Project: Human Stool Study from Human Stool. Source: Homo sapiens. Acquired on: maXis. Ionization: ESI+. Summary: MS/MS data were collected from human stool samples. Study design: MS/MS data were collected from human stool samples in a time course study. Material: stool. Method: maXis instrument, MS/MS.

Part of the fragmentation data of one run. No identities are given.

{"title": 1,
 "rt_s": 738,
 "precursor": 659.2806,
 "data": [[659.282,999],[335.250,281],[583.244,121],[181.160,109],[345.201,87],[344.224,85],[331.165,81],[216.108,73],[582.251,73],[347.290,72],[333.230,71],[345.308,71],[327.302,69],[346.991,69],[639.298,68],[205.064,67],[209.120,67],[346.099,67]]}

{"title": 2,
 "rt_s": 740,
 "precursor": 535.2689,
 "data": [[535.266,999],[507.271,62],[477.248,53],[476.253,47],[463.280,44],[508.271,27],[461.225,26],[447.211,21],[464.292,20],[520.239,19],[492.254,19],[335.242,18],[299.977,17],[509.103,17],[311.213,16],[221.110,15],[510.805,15],[509.284,15]]}

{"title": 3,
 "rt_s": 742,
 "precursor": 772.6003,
 "data": [[712.582,999],[772.603,557],[255.208,444],[713.579,327],[695.584,163],[694.556,162],[441.320,152],[665.540,148],[755.589,148],[754.585,143],[256.207,120],[666.543,115],[696.586,108],[339.280,105],[555.466,93],[347.267,90],[556.483,90],[351.233,88]]}

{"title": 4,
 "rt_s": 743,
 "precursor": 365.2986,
 "data": [[365.300,999],[363.253,131],[121.106,123],[219.063,117],[216.114,111],[255.946,111],[158.992,106],[124.081,105],[149.137,103],[53.070,100],[336.817,98],[92.898,97],[168.995,97],[211.107,97],[327.225,97],[285.222,95],[174.993,93],[251.084,93]]}

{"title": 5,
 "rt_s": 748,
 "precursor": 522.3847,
 "data": [[350.375,999],[368.385,304],[351.378,266],[155.008,192],[522.390,167],[448.346,136],[369.386,112],[504.366,107],[449.362,74],[520.364,58],[350.428,53],[450.344,48],[506.378,47],[135.115,46],[379.285,46],[140.067,43]]}

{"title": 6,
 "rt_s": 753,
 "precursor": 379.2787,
 "data": [[189.006,999],[170.993,912],[174.986,835],[185.007,759],[199.002,747],[199.022,706],[130.997,652],[142.998,505],[153.018,466],[169.016,409],[187.003,389],[205.048,361],[156.981,345],[171.027,345],[195.066,334],[151.005,329],[203.019,329],[155.013,327]]}

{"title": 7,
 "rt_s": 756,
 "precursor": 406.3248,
 "data": [[360.321,999],[406.322,437],[361.319,146],[161.126,104],[329.070,103],[127.111,98],[137.009,96],[153.002,93],[317.186,93],[105.066,91],[97.104,88],[361.273,88],[146.989,84],[404.477,84],[120.084,82],[171.112,82],[177.158,82],[235.073,82]]}

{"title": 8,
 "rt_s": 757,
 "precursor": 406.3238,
 "data": [[360.319,999],[406.320,389],[361.324,180],[169.024,140],[339.222,124],[112.997,103],[297.208,93],[361.146,78],[345.215,77],[139.113,75],[121.104,73],[175.975,70],[177.021,69],[361.376,69],[391.074,69],[149.003,67],[190.988,67],[196.112,67]]}

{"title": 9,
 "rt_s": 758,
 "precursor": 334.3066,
 "data": [[334.306,999],[154.125,152],[121.099,145],[145.105,112],[95.082,99],[151.114,92],[133.100,92],[123.117,90],[119.083,86],[218.897,86],[149.131,80],[110.060,74],[147.114,73],[194.052,71],[306.311,71],[142.124,70],[167.123,69],[137.128,66]]}

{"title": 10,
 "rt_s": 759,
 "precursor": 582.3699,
 "data": [[397.363,999],[398.367,348],[155.009,324],[410.361,263],[361.229,129],[98.984,117],[580.347,91],[411.366,82],[106.050,76],[399.365,76],[287.148,65],[173.018,62],[327.224,61],[579.272,56],[508.264,54],[580.523,54],[121.097,54],[562.604,53]]}

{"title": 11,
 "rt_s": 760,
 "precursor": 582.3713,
 "data": [[397.362,999],[398.367,269],[173.021,231],[155.009,208],[410.357,111],[411.364,111],[399.369,109],[106.054,60],[361.228,53],[477.322,53],[123.121,51],[98.982,49],[260.048,46],[327.236,44],[297.126,40]]}

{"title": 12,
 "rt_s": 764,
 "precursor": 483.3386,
 "data": [[483.336,999],[319.261,258],[481.376,231],[449.225,132],[351.254,128],[193.026,116],[186.064,109],[421.205,98],[139.900,94],[289.217,94],[470.343,94],[358.296,93],[468.255,93],[224.111,92],[287.984,90],[401.238,90],[109.097,88],[255.942,88]]}

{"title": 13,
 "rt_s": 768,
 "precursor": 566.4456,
 "data": [[184.071,999],[104.105,932],[566.445,907],[339.245,435],[340.247,382],[563.428,252],[95.083,165],[240.100,159],[284.287,159],[288.149,153],[311.228,153],[181.023,146],[247.240,146],[57.950,145],[165.100,145],[188.095,138],[199.040,138],[527.387,138]]}

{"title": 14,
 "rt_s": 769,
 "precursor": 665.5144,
 "data": [[524.501,999],[525.504,650],[313.283,233],[663.484,228],[312.284,227],[526.496,200],[377.290,177],[298.275,157],[494.683,142],[378.143,137],[305.099,132],[318.263,131],[506.475,129],[322.254,122],[102.067,119],[450.266,119],[310.215,117],[409.883,116]]}

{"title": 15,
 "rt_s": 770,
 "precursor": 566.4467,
 "data": [[184.070,999],[104.107,829],[566.440,724],[564.430,328],[124.998,219],[185.074,150],[184.887,139],[327.226,114],[206.775,106],[98.987,104],[563.420,104],[120.052,80],[220.076,80],[228.069,80],[339.251,80],[407.100,80],[184.102,79],[264.306,79]]}

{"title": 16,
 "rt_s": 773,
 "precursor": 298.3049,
 "data": [[298.305,999],[224.110,109],[109.098,92],[257.239,89],[246.943,81],[166.087,78],[157.010,76],[149.078,75],[220.102,75],[158.103,74],[215.882,73],[256.263,73],[137.132,72],[145.096,72],[133.107,70],[135.001,70],[252.096,70],[131.122,68]]}

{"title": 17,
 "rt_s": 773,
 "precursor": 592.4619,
 "data": [[104.106,999],[592.459,750],[184.073,536],[590.446,277],[240.092,269],[124.997,242],[185.071,133],[242.946,124],[140.066,119],[589.419,118],[551.306,113],[188.092,103],[181.024,99],[197.062,99],[166.059,87],[316.075,87],[294.978,85],[93.070,84]]}

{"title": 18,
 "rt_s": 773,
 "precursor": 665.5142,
 "data": [[524.495,999],[525.495,363],[312.284,157],[524.566,105],[166.084,100],[294.278,80],[506.493,76],[313.283,61],[392.257,59],[526.501,56],[243.848,54],[232.123,53],[245.926,52],[501.007,50],[109.101,50],[490.069,50],[254.135,48],[495.899,48]]}

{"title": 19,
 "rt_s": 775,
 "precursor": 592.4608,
 "data": [[104.105,999],[592.461,762],[184.071,671],[590.455,235],[124.996,139],[181.027,99],[180.103,87],[419.240,73],[241.085,72],[347.426,68],[319.217,68],[183.912,63],[188.095,63],[309.197,63],[97.103,62],[539.174,59],[258.118,58],[185.075,57]]}

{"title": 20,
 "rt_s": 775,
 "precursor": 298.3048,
 "data": [[298.305,999],[233.894,155],[225.084,139],[201.159,131],[223.117,131],[186.894,114],[135.115,105],[102.089,101],[107.086,101],[165.129,98],[140.001,95],[187.117,95],[119.958,93],[139.112,93],[133.955,90],[145.060,90],[149.131,89],[281.300,89]]}

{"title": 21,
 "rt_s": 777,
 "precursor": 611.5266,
 "data": [[115.085,999],[351.295,753],[369.306,501],[611.529,439],[237.216,368],[352.280,359],[352.275,290],[593.514,236],[370.312,231],[555.371,216],[352.342,205],[357.314,199],[353.286,197],[387.311,184],[327.207,180],[366.362,175],[333.342,169],[185.882,166]]}

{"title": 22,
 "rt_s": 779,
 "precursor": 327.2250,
 "data": [[327.223,999],[285.280,218],[150.977,126],[325.204,119],[245.883,114],[141.896,111],[210.112,109],[117.119,104],[201.053,96],[203.062,95],[210.883,95],[135.968,93],[140.003,89],[151.841,87],[205.026,85],[258.099,85],[219.881,84],[290.286,84]]}

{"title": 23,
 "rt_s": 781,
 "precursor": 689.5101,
 "data": [[689.509,999],[321.237,699],[264.269,580],[138.052,342],[322.242,166],[687.385,143],[284.805,142],[363.283,128],[161.124,124],[520.497,124],[324.055,119],[113.095,116],[254.278,116],[193.908,110],[504.510,108],[265.265,107],[424.122,105],[578.355,105]]}

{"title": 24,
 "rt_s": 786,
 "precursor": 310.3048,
 "data": [[310.307,999],[210.862,141],[165.061,124],[270.278,124],[193.191,113],[119.049,110],[224.208,110],[210.152,107],[118.874,103],[143.968,100],[265.178,100],[152.056,98],[181.097,96],[240.865,96],[267.121,93],[268.288,93],[295.124,93],[135.117,89]]}

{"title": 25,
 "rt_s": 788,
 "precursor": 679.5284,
 "data": [[538.510,999],[539.515,508],[520.492,232],[312.285,199],[540.518,127],[313.293,101],[294.271,84],[326.301,80],[676.504,80],[521.501,78],[538.576,68],[97.127,64],[539.389,56],[378.263,55],[144.077,54],[342.814,53],[532.630,53],[72.086,52]]}

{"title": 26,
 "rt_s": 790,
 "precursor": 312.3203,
 "data": [[312.320,999],[130.120,189],[310.304,157],[196.058,136],[149.131,127],[123.049,123],[280.963,123],[271.155,121],[93.991,120],[171.078,118],[217.122,118],[182.051,112],[296.057,107],[196.170,103],[257.264,102],[268.292,100],[110.096,98],[144.135,98]]}

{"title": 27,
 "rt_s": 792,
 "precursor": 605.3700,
 "data": [[547.260,999],[309.117,590],[548.268,401],[461.233,246],[462.234,238],[322.113,223],[397.344,208],[473.203,204],[547.415,201],[603.335,201],[309.200,189],[426.898,178],[98.985,174],[575.261,168],[547.357,165],[309.162,163],[578.237,161],[221.142,159]]}

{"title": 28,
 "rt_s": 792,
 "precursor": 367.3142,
 "data": [[367.313,999],[327.230,273],[183.183,152],[350.315,130],[133.103,116],[345.252,112],[95.083,108],[283.214,100],[331.993,100],[158.171,90],[365.296,90],[67.880,83],[329.322,83],[349.313,83],[97.096,82],[168.994,82],[326.342,82],[159.110,81]]}

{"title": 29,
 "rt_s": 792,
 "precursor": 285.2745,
 "data": [[107.086,999],[201.052,824],[125.094,686],[93.067,656],[177.161,656],[133.102,614],[211.141,608],[247.231,584],[161.094,572],[137.130,566],[145.096,559],[136.045,553],[149.127,505],[269.187,475],[147.076,433],[117.963,397],[201.124,397],[121.096,391]]}

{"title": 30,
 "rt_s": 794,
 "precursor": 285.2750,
 "data": [[201.054,999],[157.094,689],[121.097,525],[283.197,512],[217.155,500],[231.174,500],[222.858,487],[135.040,482],[259.200,435],[257.225,409],[149.061,396],[243.168,383],[169.103,375],[187.142,362],[241.118,357],[115.052,336],[229.156,331],[119.078,327]]}

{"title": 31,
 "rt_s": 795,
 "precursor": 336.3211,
 "data": [[336.322,999],[280.262,196],[126.091,159],[177.163,159],[189.001,151],[137.090,137],[133.099,135],[154.121,127],[149.025,116],[175.153,115],[125.104,113],[112.075,112],[221.220,107],[243.135,107],[270.236,104],[97.104,102],[95.104,100],[111.070,100]]}

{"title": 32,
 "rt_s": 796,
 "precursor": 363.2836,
 "data": [[179.140,999],[363.287,440],[123.078,260],[307.220,180],[149.133,167],[149.093,151],[109.059,149],[259.160,112],[94.897,108],[282.959,108],[308.227,107],[331.259,107],[139.907,105],[135.078,95],[137.093,95],[152.149,95],[345.281,92],[109.081,91]]}

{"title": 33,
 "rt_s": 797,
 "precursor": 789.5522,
 "data": [[789.554,999],[415.275,57],[397.264,34],[358.275,29],[416.278,22],[787.537,17],[433.289,16],[357.275,15],[359.282,14],[398.262,12],[131.065,11],[415.319,9],[733.556,9],[301.265,9],[437.194,8],[151.070,8],[475.439,8],[648.343,8]]}

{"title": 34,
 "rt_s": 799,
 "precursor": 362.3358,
 "data": [[362.337,999],[179.141,154],[123.082,127],[167.127,108],[130.045,85],[302.155,74],[320.294,74],[132.052,73],[190.084,70],[289.251,68],[110.068,67],[109.098,65],[123.111,63],[166.124,63],[93.068,62],[280.260,62],[166.174,61],[100.078,60]]}

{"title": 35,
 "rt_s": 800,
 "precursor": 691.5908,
 "data": [[691.595,999],[321.234,759],[203.029,716],[264.264,208],[322.239,186],[236.228,140],[153.124,112],[357.261,91],[213.020,87],[689.431,87],[265.272,85],[154.129,76],[161.086,76],[490.442,76],[463.491,74],[315.029,72],[689.495,72],[252.266,71]]}

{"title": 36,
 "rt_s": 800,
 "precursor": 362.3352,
 "data": [[362.335,999],[179.140,237],[152.106,184],[119.082,176],[95.085,147],[182.146,136],[234.065,135],[72.069,125],[183.147,122],[159.114,115],[276.063,115],[252.149,113],[360.379,110],[106.072,109],[154.166,107],[306.297,107],[221.227,106],[315.177,106]]}

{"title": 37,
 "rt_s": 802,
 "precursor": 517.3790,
 "data": [[517.380,999],[239.159,97],[515.374,92],[179.070,80],[123.117,73],[278.002,68],[303.210,67],[471.398,62],[236.981,57],[299.030,57],[459.281,57],[160.811,56],[167.054,53],[460.833,53],[377.142,53],[477.338,52],[515.346,52],[240.166,51]]}

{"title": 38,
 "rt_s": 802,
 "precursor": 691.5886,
 "data": [[691.587,999],[321.234,619],[203.031,311],[236.235,136],[264.262,131],[550.501,127],[322.241,116],[549.501,101],[508.461,97],[689.500,97],[203.058,94],[112.894,91],[251.859,88],[215.039,84],[135.119,83],[441.748,81],[237.233,79],[133.089,78]]}

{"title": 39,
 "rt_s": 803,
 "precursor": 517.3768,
 "data": [[517.377,999],[515.388,69],[239.160,60],[190.043,55],[251.884,55],[396.741,54],[169.188,53],[217.189,52],[473.303,52],[371.255,51],[460.244,50],[475.255,48],[207.956,47],[248.081,47],[436.046,47],[122.026,45],[332.307,45],[390.180,45]]}

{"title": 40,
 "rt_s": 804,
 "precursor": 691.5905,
 "data": [[691.591,999],[321.235,685],[153.124,215],[203.028,142],[689.033,140],[322.235,135],[217.043,118],[139.035,116],[172.093,113],[689.521,110],[253.232,105],[409.195,104],[321.305,100],[434.073,100],[317.181,99],[492.486,99],[181.148,96],[190.016,96]]}

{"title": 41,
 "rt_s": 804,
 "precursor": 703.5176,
 "data": [[703.524,999],[138.053,230],[659.447,200],[264.273,146],[373.220,136],[180.097,135],[622.448,135],[658.475,128],[493.594,127],[144.082,119],[244.059,119],[497.262,116],[297.012,111],[373.053,111],[323.213,110],[260.201,105],[338.265,103],[521.504,103]]}

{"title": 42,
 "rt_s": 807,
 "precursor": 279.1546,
 "data": [[149.022,999],[150.024,340],[123.115,115],[199.028,106],[121.026,103],[126.954,100],[151.082,100],[238.242,98],[129.068,92],[237.125,92],[175.139,88],[191.111,88],[195.074,88],[167.108,85],[189.159,85],[184.081,83],[260.082,83],[266.199,83]]}

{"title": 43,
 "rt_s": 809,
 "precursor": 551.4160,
 "data": [[378.405,999],[549.271,754],[145.100,744],[157.096,643],[159.114,615],[107.086,603],[135.117,582],[171.113,551],[133.100,523],[396.416,509],[131.084,492],[121.099,490],[147.118,460],[197.130,440],[183.116,420],[173.127,415],[195.110,382],[143.083,379]]}

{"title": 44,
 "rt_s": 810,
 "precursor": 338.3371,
 "data": [[149.130,999],[338.336,834],[109.101,659],[303.300,610],[135.115,592],[107.085,554],[321.306,533],[111.080,516],[111.115,509],[114.090,475],[121.099,394],[163.148,387],[170.151,369],[128.106,353],[125.094,349],[205.193,342],[139.108,324],[177.161,315]]}

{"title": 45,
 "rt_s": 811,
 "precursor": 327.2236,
 "data": [[327.225,999],[325.330,172],[325.195,169],[211.055,104],[128.980,85],[235.891,83],[147.111,81],[175.103,79],[142.123,76],[150.021,76],[285.281,76],[112.902,75],[217.874,74],[241.158,74],[96.078,73],[135.111,73],[150.960,71],[217.154,71]]}

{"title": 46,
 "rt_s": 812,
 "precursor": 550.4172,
 "data": [[378.403,999],[396.412,470],[397.418,236],[265.247,229],[550.414,220],[121.098,213],[379.404,199],[147.114,197],[532.398,195],[149.134,178],[476.367,174],[199.135,164],[548.432,141],[93.072,135],[134.100,135],[376.392,134],[197.134,130],[300.177,130]]}

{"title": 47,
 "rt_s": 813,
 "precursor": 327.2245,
 "data": [[327.224,999],[256.263,143],[325.325,109],[217.881,101],[325.203,95],[157.097,76],[285.175,76],[280.077,75],[108.086,72],[208.097,72],[238.882,71],[124.079,70],[56.930,66],[111.080,65],[135.112,65],[148.082,65],[106.868,64],[136.121,63]]}

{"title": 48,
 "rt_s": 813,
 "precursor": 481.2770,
 "data": [[481.276,999],[461.412,154],[87.888,124],[204.869,119],[184.071,118],[449.234,110],[239.131,100],[297.900,97],[478.533,93],[190.896,88],[108.088,87],[237.186,87],[279.120,87],[297.060,87],[279.226,85],[351.249,85],[161.104,84],[231.145,84]]}

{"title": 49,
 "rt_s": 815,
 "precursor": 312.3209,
 "data": [[312.321,999],[310.312,201],[98.984,163],[128.112,129],[186.107,114],[208.206,112],[265.114,111],[131.047,109],[256.055,109],[229.113,107],[176.975,106],[116.103,101],[189.126,101],[148.087,99],[133.975,94],[149.066,94],[182.080,94],[256.259,94]]}

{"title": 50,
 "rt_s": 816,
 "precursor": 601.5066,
 "data": [[305.245,999],[599.410,985],[195.008,944],[599.341,917],[405.488,890],[195.094,876],[289.141,876],[414.285,876],[388.075,848],[371.221,834],[273.155,807],[421.208,807],[480.124,807],[516.397,807],[320.266,752],[193.985,739],[343.208,739],[398.775,739]]}

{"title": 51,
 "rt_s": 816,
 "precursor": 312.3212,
 "data": [[312.322,999],[310.308,140],[161.081,86],[202.125,84],[271.122,82],[201.176,81],[167.038,76],[209.191,75],[271.164,75],[157.018,74],[169.092,72],[256.072,72],[184.983,71],[296.286,71],[176.014,70],[185.094,69],[199.118,69],[204.068,69]]}

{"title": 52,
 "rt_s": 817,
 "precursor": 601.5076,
 "data": [[319.262,999],[482.778,663],[599.459,567],[550.807,559],[303.173,552],[249.740,544],[227.126,522],[184.887,469],[226.078,469],[284.070,469],[195.177,440],[445.331,440],[157.097,432],[329.220,425],[244.043,417],[435.142,417],[585.407,417],[138.096,410]]}

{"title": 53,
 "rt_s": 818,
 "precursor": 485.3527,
 "data": [[485.351,999],[483.369,130],[440.341,69],[483.345,64],[482.279,62],[444.966,59],[349.158,56],[123.111,51],[248.072,51],[151.018,49],[155.103,49],[192.192,49],[216.911,49],[336.108,49],[425.945,49],[283.929,48],[205.849,47],[393.415,47]]}

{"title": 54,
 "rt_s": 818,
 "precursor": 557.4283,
 "data": [[557.428,999],[555.392,137],[122.105,72],[241.185,67],[474.719,65],[147.077,64],[195.171,64],[266.244,62],[369.216,61],[411.042,61],[436.171,60],[141.082,59],[153.070,58],[195.107,55],[343.222,55],[537.492,55],[281.189,54],[242.153,51]]}

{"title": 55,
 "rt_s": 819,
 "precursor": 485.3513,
 "data": [[485.353,999],[483.330,42],[354.340,40],[107.090,39],[131.926,37],[133.100,35],[479.263,35],[345.230,35],[234.116,34],[265.246,34],[366.190,32],[385.143,32],[48.968,32],[363.111,31],[111.109,31],[121.068,31],[409.226,30],[160.987,29]]}

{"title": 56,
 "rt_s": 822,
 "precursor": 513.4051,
 "data": [[513.403,999],[169.025,71],[111.040,61],[169.045,61],[109.101,60],[354.306,59],[228.058,57],[323.342,57],[258.958,57],[426.363,56],[228.231,53],[257.269,53],[136.920,52],[256.116,52],[158.974,51],[312.170,48],[443.181,48],[511.156,48]]}

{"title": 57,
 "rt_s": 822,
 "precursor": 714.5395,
 "data": [[262.248,999],[263.251,404],[280.259,220],[516.465,177],[517.472,138],[534.483,138],[250.248,109],[504.473,104],[535.489,97],[245.221,88],[233.223,73],[281.258,69],[262.302,61],[107.088,59],[518.481,56],[696.538,54],[272.254,51],[262.294,48]]}

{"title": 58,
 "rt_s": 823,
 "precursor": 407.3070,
 "data": [[407.306,999],[189.158,141],[319.254,141],[359.314,128],[360.322,122],[226.174,95],[185.024,90],[187.111,90],[405.195,88],[94.988,79],[122.952,79],[170.993,79],[213.136,79],[361.330,79],[153.094,77],[161.114,77],[184.070,77],[131.008,76]]}

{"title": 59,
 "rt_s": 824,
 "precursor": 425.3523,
 "data": [[425.354,999],[133.098,84],[65.882,62],[235.094,58],[164.989,53],[98.983,47],[199.149,47],[181.103,44],[119.975,44],[308.904,44],[216.091,43],[290.143,43],[193.144,42],[140.010,42],[125.095,41],[311.160,40],[165.094,40],[179.025,40]]}

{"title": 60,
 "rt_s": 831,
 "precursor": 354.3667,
 "data": [[354.366,999],[284.288,564],[116.103,83],[285.291,67],[214.852,50],[242.242,49],[303.310,48],[158.148,47],[170.156,47],[284.338,47],[186.169,46],[286.107,44],[116.118,42],[271.125,42],[97.062,40],[185.207,40],[237.829,38],[237.204,37]]}
